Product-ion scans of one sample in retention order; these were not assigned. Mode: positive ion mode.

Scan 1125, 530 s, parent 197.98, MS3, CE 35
    75.904 = 2
    84.088 = 5
    95.015 = 3
    101.986 = 5
    109.955 = 9
    128.995 = 16
    129.792 = 3
    147.049 = 37
    165.101 = 7
    165.816 = 3
    175.188 = 30
    178.792 = 2
    180.214 = 6
    184.180 = 11
    188.872 = 100
    189.672 = 50

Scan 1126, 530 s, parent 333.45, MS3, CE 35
    128.945 = 9
    180.083 = 3
    239.117 = 2
    240.215 = 6
    255.306 = 2
    257.175 = 6
    258.284 = 3
    267.305 = 3
    269.178 = 3
    272.271 = 3
    275.773 = 16
    284.752 = 3
    293.948 = 3
    302.796 = 3
    315.917 = 18
    316.719 = 3
    324.595 = 100
    325.303 = 13

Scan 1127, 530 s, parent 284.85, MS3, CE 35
    84.406 = 3
    129.000 = 10
    147.293 = 8
    220.399 = 3
    240.361 = 3
    241.259 = 3
    250.125 = 4
    257.052 = 3
    258.073 = 13
    267.390 = 6
    275.813 = 100
    276.755 = 6
    277.423 = 2

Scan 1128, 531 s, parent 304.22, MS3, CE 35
    129.118 = 3
    156.090 = 3
    198.194 = 14
    207.138 = 3
    231.254 = 8
    239.921 = 9
    244.466 = 3
    253.652 = 12
    262.786 = 8
    263.945 = 3
    275.330 = 17
    279.680 = 4
    283.878 = 9
    284.836 = 3
    286.438 = 9
    292.337 = 31
    298.272 = 100
    299.071 = 6

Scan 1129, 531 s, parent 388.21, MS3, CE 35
    129.075 = 4
    149.046 = 3
    222.253 = 4
    226.216 = 2
    257.039 = 3
    319.715 = 3
    329.288 = 3
    333.746 = 4
    342.455 = 7
    345.052 = 10
    354.037 = 6
    366.446 = 6
    372.225 = 40
    372.851 = 8
    376.346 = 21
    378.209 = 100
    382.164 = 87

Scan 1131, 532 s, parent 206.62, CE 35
    83.984 = 29
    84.958 = 3
    110.048 = 12
    128.999 = 31
    130.096 = 8
    138.000 = 6
    146.986 = 23
    175.046 = 5
    180.053 = 53
    189.127 = 100
    197.928 = 91
    201.238 = 8

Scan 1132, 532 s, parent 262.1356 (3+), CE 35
    256.187 = 100

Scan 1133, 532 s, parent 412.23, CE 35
    239.140 = 5
    240.246 = 4
    248.185 = 25
    249.071 = 35
    257.098 = 8
    258.260 = 18
    266.210 = 100
    275.265 = 28
    284.121 = 24
    359.323 = 7
    376.240 = 16
    377.370 = 20
    394.296 = 73
    395.350 = 13
    401.475 = 3
    402.949 = 12
    403.914 = 8
    405.764 = 4

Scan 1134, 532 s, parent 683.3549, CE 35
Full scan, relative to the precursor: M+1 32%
    409.344 = 4
    412.400 = 5
    440.336 = 8
    520.145 = 4
    537.244 = 15
    538.410 = 6
    555.404 = 100
    568.506 = 36
    604.578 = 2
    648.513 = 9
    665.490 = 63
    666.441 = 30

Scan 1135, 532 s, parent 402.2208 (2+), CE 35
    216.034 = 8
    294.888 = 6
    337.983 = 9
    355.965 = 19
    364.795 = 18
    367.406 = 5
    375.966 = 26
    384.535 = 17
    385.448 = 7
    390.641 = 7
    393.534 = 100
    394.420 = 5
    460.355 = 19
    461.346 = 5
    588.467 = 32
    589.378 = 8
    639.537 = 4
    657.492 = 8

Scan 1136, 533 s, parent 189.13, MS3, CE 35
    83.922 = 7
    129.071 = 5
    157.900 = 6
    171.553 = 4
    175.155 = 6
    180.208 = 100

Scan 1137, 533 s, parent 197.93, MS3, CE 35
    84.049 = 6
    97.821 = 2
    100.882 = 5
    101.955 = 6
    125.202 = 4
    128.894 = 21
    129.987 = 8
    133.388 = 4
    147.008 = 23
    153.617 = 3
    157.214 = 3
    166.636 = 5
    171.571 = 8
    175.527 = 11
    188.823 = 61
    189.607 = 100

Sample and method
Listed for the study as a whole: food metagenome, blank sample
Instrument: LTQ-FT (Thermo Fisher Scientific)
This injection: food: Natto; organism: food metagenome
Project: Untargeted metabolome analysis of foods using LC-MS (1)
